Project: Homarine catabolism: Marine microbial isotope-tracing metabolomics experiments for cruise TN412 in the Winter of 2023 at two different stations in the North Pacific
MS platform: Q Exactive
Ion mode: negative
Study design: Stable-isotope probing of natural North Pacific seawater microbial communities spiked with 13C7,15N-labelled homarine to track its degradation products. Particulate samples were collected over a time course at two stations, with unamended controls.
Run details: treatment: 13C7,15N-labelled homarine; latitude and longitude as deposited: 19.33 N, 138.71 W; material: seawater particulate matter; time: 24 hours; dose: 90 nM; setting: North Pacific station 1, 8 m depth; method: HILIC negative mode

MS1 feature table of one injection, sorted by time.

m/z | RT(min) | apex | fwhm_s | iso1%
250.948 | 12.61 | 4.2e4 | 10 | -
72.008 | 12.61 | 3.3e4 | 8 | -
159.992 | 12.61 | 3.2e4 | 6 | -
141.001 | 12.62 | 8.9e4 | 73 | -
61.017 | 12.62 | 7.1e4 | 38 | -
146.965 | 12.62 | 6.5e4 | 9 | -
115.920 | 12.62 | 4.4e4 | 19 | -
143.034 | 12.62 | 4.0e4 | 9 | -
82.960 | 12.62 | 3.4e4 | 23 | -
239.140 | 12.62 | 2.9e4 | 15 | -
127.039 | 12.62 | 2.7e4 | 10 | -
214.080 | 12.64 | 1.2e5 | 70 | -
284.268 | 12.64 | 4.5e4 | 26 | -
212.017 | 12.64 | 4.0e4 | 28 | -
190.918 | 12.64 | 3.6e4 | 21 | -
235.953 | 12.64 | 2.4e4 | 9 | -
83.024 | 12.65 | 1.7e5 | 4 | -
109.040 | 12.65 | 1.1e5 | 6 | -
107.035 | 12.65 | 8.5e4 | 4 | -
91.029 | 12.65 | 6.8e4 | 19 | -
65.013 | 12.65 | 5.9e4 | 42 | -
95.024 | 12.65 | 4.7e4 | 11 | -
92.024 | 12.65 | 4.3e4 | 8 | -
116.959 | 12.65 | 3.5e4 | 13 | -
273.992 | 12.69 | 6.4e4 | 18 | -
174.889 | 12.69 | 6.3e4 | 9 | -
214.048 | 12.69 | 4.3e4 | 8 | -
157.011 | 12.69 | 3.8e4 | 7 | -
93.018 | 12.69 | 2.8e4 | 10 | -
283.638 | 12.72 | 4.2e4 | 213 | -
150.052 | 12.73 | 1.7e5 | 5 | -
241.996 | 12.75 | 5.8e4 | 13 | -
329.031 | 12.75 | 3.2e4 | 9 | -
105.065 | 12.77 | 4.2e4 | 10 | -
171.037 | 12.77 | 3.7e4 | 10 | -
86.024 | 12.77 | 3.5e4 | 15 | -
137.023 | 12.77 | 3.3e4 | 8 | -
213.037 | 12.77 | 3.1e4 | 11 | -
173.044 | 12.78 | 1.2e5 | 13 | -
321.095 | 12.78 | 9.3e4 | 6 | -
181.014 | 12.78 | 8.5e4 | 14 | -
316.078 | 12.78 | 6.2e4 | 5 | -
214.034 | 12.78 | 5.0e4 | 12 | -
359.045 | 12.78 | 3.9e4 | 10 | -
293.176 | 12.78 | 3.6e4 | 7 | -
173.038 | 12.78 | 3.0e4 | 7 | -
342.080 | 12.78 | 2.9e4 | 6 | -
331.047 | 12.78 | 2.9e4 | 4 | -
186.025 | 12.78 | 2.8e4 | 10 | -
151.056 | 12.80 | 1.9e5 | 9 | -
150.058 | 12.80 | 1.8e5 | 8 | -
174.041 | 12.80 | 1.4e5 | 14 | -
129.031 | 12.80 | 1.3e5 | 6 | -
169.024 | 12.80 | 1.3e5 | 11 | -
315.082 | 12.80 | 1.2e5 | 9 | -
133.051 | 12.80 | 1.1e5 | 8 | -
106.068 | 12.80 | 1.1e5 | 8 | -
337.063 | 12.80 | 9.1e4 | 8 | -
61.005 | 12.80 | 8.7e4 | 18 | -
284.268 | 12.80 | 5.5e4 | 32 | -
320.098 | 12.80 | 5.5e4 | 7 | -
343.077 | 12.80 | 5.1e4 | 7 | -
231.023 | 12.80 | 4.4e4 | 8 | -
223.994 | 12.80 | 2.9e4 | 9 | -
150.052 | 12.81 | 2.4e5 | 6 | -
149.055 | 12.81 | 2.3e5 | 9 | -
107.065 | 12.81 | 1.4e5 | 9 | -
103.998 | 12.81 | 1.2e5 | 39 | -
134.048 | 12.81 | 1.1e5 | 10 | -
103.052 | 12.81 | 1.0e5 | 9 | -
202.003 | 12.81 | 9.1e4 | 13 | -
61.036 | 12.81 | 9.0e4 | 8 | -
106.062 | 12.81 | 3.8e4 | 9 | -
339.905 | 12.81 | 2.3e4 | 8 | -
174.088 | 12.83 | 5.5e4 | 9 | -
184.001 | 12.83 | 4.7e4 | 12 | -
212.019 | 12.83 | 4.3e4 | 16 | -
203.000 | 12.83 | 3.3e4 | 8 | -
143.034 | 12.83 | 3.1e4 | 10 | -
87.044 | 12.84 | 2.0e5 | 217 | -
208.020 | 12.84 | 1.3e5 | 15 | -
194.997 | 12.84 | 6.6e4 | 8 | -
131.082 | 12.84 | 6.3e4 | 10 | -
172.034 | 12.84 | 4.0e4 | 12 | -
132.056 | 12.84 | 3.7e4 | 20 | -
307.968 | 12.84 | 3.6e4 | 11 | -
143.070 | 12.86 | 2.9e4 | 19 | -
131.034 | 12.88 | 1.9e5 | 13 | -
107.035 | 12.89 | 4.6e4 | 9 | -
171.102 | 12.89 | 2.3e4 | 9 | -
250.948 | 12.92 | 3.1e4 | 9 | -
132.029 | 12.94 | 2.1e5 | 5 | -
317.055 | 12.94 | 1.8e5 | 12 | -
99.019 | 12.94 | 2.0e4 | 8 | -
61.027 | 12.95 | 6.7e4 | 12 | -
172.970 | 12.95 | 3.8e4 | 15 | -
160.061 | 12.95 | 3.7e4 | 7 | -
148.961 | 12.95 | 3.0e4 | 12 | -
173.957 | 12.95 | 2.2e4 | 10 | -
61.010 | 12.97 | 3.8e4 | 27 | -
172.916 | 12.97 | 2.7e4 | 15 | -
138.940 | 12.98 | 2.5e4 | 8 | -
155.009 | 12.98 | 2.4e4 | 8 | -
161.045 | 13.00 | 1.1e5 | 16 | -
146.045 | 13.00 | 9.9e4 | 8 | -
259.977 | 13.02 | 4.1e4 | 9 | -
154.011 | 13.03 | 1.4e5 | 9 | -
88.039 | 13.03 | 1.1e5 | 8 | -
133.026 | 13.03 | 9.9e4 | 8 | -
194.004 | 13.03 | 8.9e4 | 9 | -
137.040 | 13.03 | 5.8e4 | 7 | -
136.043 | 13.03 | 4.9e4 | 7 | -
187.987 | 13.03 | 4.5e4 | 10 | -
113.023 | 13.03 | 3.3e4 | 17 | -
114.935 | 13.03 | 3.3e4 | 22 | -
227.980 | 13.03 | 3.2e4 | 8 | -
178.934 | 13.03 | 3.0e4 | 6 | -
227.104 | 13.05 | 4.2e4 | 8 | -
341.109 | 13.08 | 7.7e4 | 14 | -
157.011 | 13.08 | 3.2e4 | 10 | -
80.974 | 13.09 | 4.1e4 | 12 | -
166.014 | 13.09 | 2.6e4 | 10 | -
159.029 | 13.14 | 8.0e4 | 14 | -
288.887 | 13.14 | 3.4e4 | 10 | -
246.930 | 13.16 | 4.1e4 | 20 | -
181.014 | 13.17 | 4.9e4 | 7 | -
177.040 | 13.17 | 4.2e4 | 13 | -
312.012 | 13.17 | 3.6e4 | 5 | -
106.040 | 13.19 | 1.6e5 | 8 | -
194.939 | 13.19 | 4.4e4 | 39 | -
116.959 | 13.19 | 4.0e4 | 41 | -
151.039 | 13.19 | 3.8e4 | 30 | -
168.027 | 13.19 | 3.1e4 | 10 | -
82.960 | 13.19 | 2.8e4 | 10 | -
226.985 | 13.19 | 2.8e4 | 17 | -
344.853 | 13.19 | 2.8e4 | 8 | -
173.957 | 13.19 | 2.1e4 | 8 | -
146.965 | 13.20 | 5.8e4 | 84 | -
138.940 | 13.20 | 4.2e4 | 35 | -
112.998 | 13.22 | 5.7e4 | 11 | -
78.958 | 13.22 | 4.6e4 | 51 | -
87.019 | 13.22 | 3.1e4 | 33 | -
171.006 | 13.24 | 5.2e4 | 8 | -
148.112 | 13.24 | 4.7e4 | 30 | -
322.863 | 13.24 | 2.7e4 | 8 | -
113.023 | 13.24 | 2.6e4 | 20 | -
199.170 | 13.25 | 3.4e4 | 41 | -
215.010 | 13.25 | 2.9e4 | 9 | -
235.121 | 13.27 | 4.8e4 | 42 | -
170.996 | 13.27 | 3.2e4 | 14 | -
72.992 | 13.27 | 3.2e4 | 13 | -
182.931 | 13.27 | 2.8e4 | 15 | -
123.695 | 13.27 | 2.3e4 | 14 | -
150.937 | 13.30 | 3.9e4 | 35 | -
99.044 | 13.30 | 1.8e4 | 7 | -
88.003 | 13.32 | 3.9e4 | 39 | -
61.002 | 13.33 | 1.8e5 | 10 | -
117.091 | 13.33 | 5.9e4 | 25 | -
226.985 | 13.33 | 3.5e4 | 17 | -
334.897 | 13.35 | 5.0e4 | 22 | -
157.011 | 13.35 | 3.4e4 | 10 | -
228.070 | 13.35 | 3.4e4 | 20 | -
118.941 | 13.35 | 3.1e4 | 18 | -
314.886 | 13.35 | 3.0e4 | 25 | -
394.851 | 13.36 | 3.8e4 | 38 | -
178.902 | 13.36 | 2.3e4 | 7 | -
165.019 | 13.38 | 1.2e5 | 13 | -
254.919 | 13.38 | 3.9e4 | 18 | -
73.028 | 13.39 | 1.8e5 | 216 | -
61.004 | 13.39 | 7.6e4 | 13 | -
145.051 | 13.39 | 2.7e4 | 15 | -
207.051 | 13.39 | 2.2e4 | 7 | -
129.018 | 13.41 | 6.6e4 | 17 | -
74.024 | 13.43 | 4.3e4 | 41 | -
80.974 | 13.43 | 3.7e4 | 12 | -
323.029 | 13.43 | 3.3e4 | 8 | -
178.934 | 13.44 | 3.3e4 | 9 | -
151.039 | 13.46 | 4.1e4 | 13 | -
272.019 | 13.46 | 3.7e4 | 77 | -
120.971 | 13.46 | 3.2e4 | 10 | -
215.009 | 13.46 | 2.3e4 | 8 | -
118.926 | 13.47 | 3.8e4 | 87 | -
168.049 | 13.47 | 3.6e4 | 56 | -
214.080 | 13.49 | 1.2e5 | 37 | -
312.012 | 13.49 | 3.7e4 | 14 | -
133.032 | 13.49 | 2.1e4 | 8 | -
154.995 | 13.51 | 1.4e5 | 8 | -
284.268 | 13.51 | 3.5e4 | 14 | -
99.044 | 13.51 | 2.1e4 | 8 | -
89.023 | 13.52 | 1.8e5 | 9 | -
188.971 | 13.52 | 2.8e4 | 8 | -
118.008 | 13.54 | 4.4e4 | 27 | -
195.029 | 13.54 | 3.1e4 | 7 | -
61.017 | 13.55 | 8.2e4 | 8 | -
61.027 | 13.57 | 8.2e4 | 32 | -
122.967 | 13.58 | 2.1e5 | 109 | -
137.940 | 13.58 | 1.1e5 | 65 | -
63.999 | 13.58 | 7.7e4 | 215 | -
244.906 | 13.58 | 5.0e4 | 48 | -
186.933 | 13.58 | 2.2e4 | 9 | -
344.853 | 13.60 | 2.6e4 | 17 | -
117.928 | 13.62 | 1.2e5 | 83 | -
116.959 | 13.62 | 5.2e4 | 24 | -
154.959 | 13.62 | 3.7e4 | 29 | -
205.035 | 13.62 | 2.7e4 | 5 | -
177.040 | 13.63 | 2.1e5 | 10 | -
145.013 | 13.63 | 1.1e5 | 8 | -
74.993 | 13.63 | 9.7e4 | 42 | -
150.937 | 13.63 | 2.7e4 | 11 | -
138.910 | 13.63 | 2.5e4 | 7 | -
61.002 | 13.65 | 1.9e5 | 4 | -
107.035 | 13.65 | 1.1e5 | 4 | -
61.005 | 13.65 | 6.2e4 | 7 | -
92.024 | 13.65 | 3.8e4 | 4 | -
195.906 | 13.65 | 3.0e4 | 7 | -
83.024 | 13.66 | 1.3e5 | 16 | -
109.040 | 13.66 | 1.1e5 | 6 | -
166.957 | 13.66 | 1.1e5 | 126 | -
101.023 | 13.66 | 1.0e5 | 49 | -
132.056 | 13.66 | 7.9e4 | 5 | -
65.013 | 13.66 | 7.4e4 | 36 | -
91.029 | 13.66 | 7.2e4 | 15 | -
68.013 | 13.66 | 5.1e4 | 7 | -
159.029 | 13.66 | 4.9e4 | 15 | -
161.008 | 13.66 | 4.5e4 | 6 | -
151.039 | 13.66 | 3.5e4 | 36 | -
144.975 | 13.66 | 3.4e4 | 30 | -
95.024 | 13.66 | 3.3e4 | 6 | -
166.014 | 13.66 | 2.8e4 | 7 | -
339.904 | 13.66 | 2.8e4 | 20 | -
71.013 | 13.68 | 3.3e4 | 7 | -
322.862 | 13.68 | 2.7e4 | 9 | -
118.040 | 13.69 | 3.0e4 | 8 | -
61.010 | 13.71 | 4.7e4 | 16 | -
288.887 | 13.72 | 3.7e4 | 14 | -
90.009 | 13.72 | 2.0e4 | 8 | -
74.024 | 13.74 | 3.5e4 | 11 | -
194.939 | 13.74 | 3.0e4 | 16 | -
118.941 | 13.74 | 2.9e4 | 8 | -
226.986 | 13.74 | 2.7e4 | 25 | -
256.236 | 13.77 | 4.8e4 | 67 | -
190.918 | 13.79 | 3.9e4 | 67 | -
201.038 | 13.80 | 3.6e4 | 9 | -
256.891 | 13.82 | 6.3e4 | 15 | -
310.878 | 13.82 | 4.9e4 | 91 | -
206.046 | 13.82 | 4.6e4 | 67 | -
143.070 | 13.82 | 3.0e4 | 12 | -
94.992 | 13.83 | 1.9e5 | 63 | -
314.886 | 13.83 | 3.7e4 | 22 | -
146.045 | 13.83 | 3.1e4 | 17 | -
228.932 | 13.87 | 1.5e5 | 123 | -
92.049 | 13.87 | 1.1e5 | 147 | -
86.024 | 13.87 | 4.0e4 | 62 | -
143.107 | 13.88 | 1.3e5 | 155 | -
148.961 | 13.88 | 4.1e4 | 65 | -
157.011 | 13.88 | 3.7e4 | 27 | -
133.032 | 13.88 | 2.4e4 | 9 | -
172.916 | 13.90 | 4.2e4 | 35 | -
147.029 | 13.90 | 3.3e4 | 8 | -
161.045 | 13.91 | 3.4e4 | 5 | -
114.935 | 13.91 | 3.1e4 | 65 | -
74.024 | 13.93 | 3.3e4 | 7 | -
224.930 | 13.93 | 2.5e4 | 10 | -
109.941 | 13.93 | 2.2e4 | 10 | -
131.034 | 13.94 | 1.0e5 | 9 | -
61.027 | 13.94 | 5.6e4 | 18 | -
406.903 | 13.98 | 5.3e4 | 21 | -
115.003 | 13.99 | 9.6e4 | 6 | -
61.010 | 13.99 | 4.9e4 | 16 | -
235.121 | 13.99 | 4.5e4 | 24 | -
163.024 | 14.01 | 4.7e4 | 11 | -
132.056 | 14.01 | 3.8e4 | 11 | -
195.906 | 14.01 | 2.8e4 | 24 | -
339.905 | 14.03 | 2.9e4 | 9 | -
61.027 | 14.04 | 6.4e4 | 17 | -
283.629 | 14.04 | 3.7e4 | 154 | -
164.939 | 14.04 | 3.6e4 | 14 | -
150.937 | 14.04 | 3.2e4 | 17 | -
94.963 | 14.04 | 2.0e4 | 8 | -
115.003 | 14.06 | 1.3e5 | 7 | -
180.958 | 14.06 | 8.2e4 | 122 | -
118.008 | 14.06 | 3.8e4 | 5 | -
137.027 | 14.07 | 8.8e4 | 8 | -
71.013 | 14.07 | 5.8e4 | 41 | -
110.939 | 14.07 | 2.1e4 | 7 | -
280.906 | 14.07 | 2.0e4 | 8 | -
143.070 | 14.11 | 3.8e4 | 13 | -
88.003 | 14.11 | 3.2e4 | 12 | -
350.870 | 14.11 | 2.5e4 | 12 | -
61.011 | 14.12 | 4.2e4 | 7 | -
74.024 | 14.12 | 3.5e4 | 21 | -
194.952 | 14.12 | 2.5e4 | 21 | -
199.170 | 14.14 | 4.4e4 | 39 | -
254.919 | 14.15 | 5.3e4 | 86 | -
503.163 | 14.15 | 3.5e4 | 6 | -
190.918 | 14.15 | 3.2e4 | 6 | -
106.040 | 14.18 | 1.7e5 | 6 | -
141.001 | 14.18 | 7.7e4 | 46 | -
112.998 | 14.18 | 2.6e4 | 9 | -
188.939 | 14.20 | 1.9e5 | 125 | -
289.033 | 14.20 | 6.7e4 | 18 | -
98.024 | 14.22 | 6.5e4 | 36 | -
61.017 | 14.23 | 7.4e4 | 49 | -
61.037 | 14.23 | 3.5e4 | 7 | -
157.011 | 14.23 | 3.5e4 | 12 | -
148.112 | 14.23 | 3.5e4 | 22 | -
186.933 | 14.23 | 3.4e4 | 14 | -
212.876 | 14.23 | 2.5e4 | 25 | -
194.939 | 14.25 | 2.1e4 | 12 | -
129.091 | 14.26 | 8.7e4 | 157 | -
328.880 | 14.28 | 1.0e5 | 44 | -
61.027 | 14.28 | 7.7e4 | 7 | -
250.948 | 14.28 | 7.1e4 | 40 | -
181.014 | 14.28 | 4.9e4 | 14 | -
154.959 | 14.28 | 4.0e4 | 18 | -
214.081 | 14.30 | 1.4e5 | 37 | -
100.985 | 14.33 | 1.6e5 | 129 | -
61.036 | 14.33 | 7.3e4 | 59 | -
151.039 | 14.33 | 3.8e4 | 13 | -
61.010 | 14.33 | 3.7e4 | 8 | -
135.035 | 14.33 | 2.9e4 | 9 | -
246.930 | 14.34 | 5.3e4 | 62 | -
138.910 | 14.34 | 3.8e4 | 75 | -
198.968 | 14.34 | 3.3e4 | 13 | -
224.930 | 14.34 | 2.6e4 | 6 | -
339.905 | 14.34 | 2.6e4 | 17 | -
178.902 | 14.36 | 5.0e4 | 15 | -
115.003 | 14.36 | 4.5e4 | 4 | -
131.034 | 14.36 | 4.2e4 | 15 | -
194.952 | 14.36 | 2.8e4 | 13 | -
182.931 | 14.36 | 2.2e4 | 8 | -
184.938 | 14.37 | 6.3e4 | 101 | -
305.995 | 14.37 | 3.0e4 | 8 | -
94.992 | 14.39 | 2.3e5 | 37 | -
137.940 | 14.41 | 1.3e5 | 49 | -
148.112 | 14.41 | 4.4e4 | 29 | -
92.024 | 14.41 | 3.6e4 | 8 | -
334.897 | 14.42 | 4.4e4 | 46 | -
354.879 | 14.42 | 1.9e4 | 6 | -
109.040 | 14.44 | 1.1e5 | 9 | -
68.013 | 14.44 | 4.7e4 | 21 | -
95.024 | 14.44 | 3.6e4 | 8 | -
344.853 | 14.44 | 3.3e4 | 22 | -
284.268 | 14.44 | 3.2e4 | 8 | -
288.887 | 14.45 | 3.6e4 | 24 | -
157.011 | 14.45 | 3.2e4 | 10 | -
136.891 | 14.45 | 2.0e4 | 7 | -
154.959 | 14.47 | 3.8e4 | 30 | -
167.057 | 14.47 | 3.5e4 | 93 | -
150.937 | 14.48 | 2.4e4 | 22 | -
294.904 | 14.50 | 7.0e4 | 98 | -
61.036 | 14.53 | 6.2e4 | 27 | -
139.937 | 14.53 | 2.3e4 | 9 | -
107.035 | 14.55 | 2.0e5 | 5 | -
61.002 | 14.55 | 1.5e5 | 5 | -
132.056 | 14.55 | 1.1e5 | 6 | -
105.045 | 14.55 | 4.8e4 | 19 | -
172.916 | 14.55 | 3.2e4 | 39 | -
350.870 | 14.55 | 3.2e4 | 11 | -
135.970 | 14.55 | 2.3e4 | 14 | -
141.001 | 14.56 | 8.2e4 | 25 | -
146.024 | 14.56 | 4.4e4 | 92 | -
88.003 | 14.56 | 3.7e4 | 5 | -
117.928 | 14.58 | 1.5e5 | 68 | -
204.913 | 14.58 | 9.8e4 | 39 | -
235.121 | 14.58 | 5.5e4 | 26 | -
112.985 | 14.58 | 5.3e4 | 55 | -
74.024 | 14.58 | 4.1e4 | 24 | -
86.024 | 14.58 | 3.7e4 | 56 | -
195.906 | 14.58 | 3.1e4 | 20 | -
118.926 | 14.61 | 4.0e4 | 51 | -
228.070 | 14.61 | 3.4e4 | 7 | -
116.959 | 14.63 | 4.9e4 | 27 | -
199.170 | 14.63 | 3.7e4 | 21 | -
82.960 | 14.63 | 3.4e4 | 6 | -
109.040 | 14.66 | 1.2e5 | 4 | -
107.035 | 14.66 | 9.6e4 | 5 | -
132.056 | 14.66 | 8.4e4 | 4 | -
91.029 | 14.66 | 8.4e4 | 7 | -
95.024 | 14.66 | 4.1e4 | 8 | -
186.933 | 14.66 | 3.9e4 | 8 | -
322.863 | 14.66 | 3.4e4 | 7 | -
78.958 | 14.66 | 3.0e4 | 11 | -
284.268 | 14.67 | 3.4e4 | 15 | -
224.930 | 14.69 | 2.9e4 | 15 | -
61.027 | 14.70 | 5.8e4 | 4 | -
246.930 | 14.70 | 3.8e4 | 23 | -
262.908 | 14.72 | 1.1e5 | 91 | -
143.071 | 14.72 | 3.0e4 | 11 | -
182.931 | 14.72 | 3.0e4 | 9 | -
222.915 | 14.73 | 2.4e5 | 125 | -
205.160 | 14.73 | 9.7e4 | 94 | -
110.939 | 14.73 | 3.7e4 | 9 | -
211.278 | 14.73 | 3.2e4 | 13 | -
109.941 | 14.73 | 3.1e4 | 10 | -
406.903 | 14.75 | 3.6e4 | 8 | -
280.906 | 14.75 | 3.2e4 | 4 | -
115.003 | 14.75 | 3.1e4 | 24 | -
122.967 | 14.78 | 2.1e5 | 17 | -
149.008 | 14.78 | 1.8e5 | 14 | -
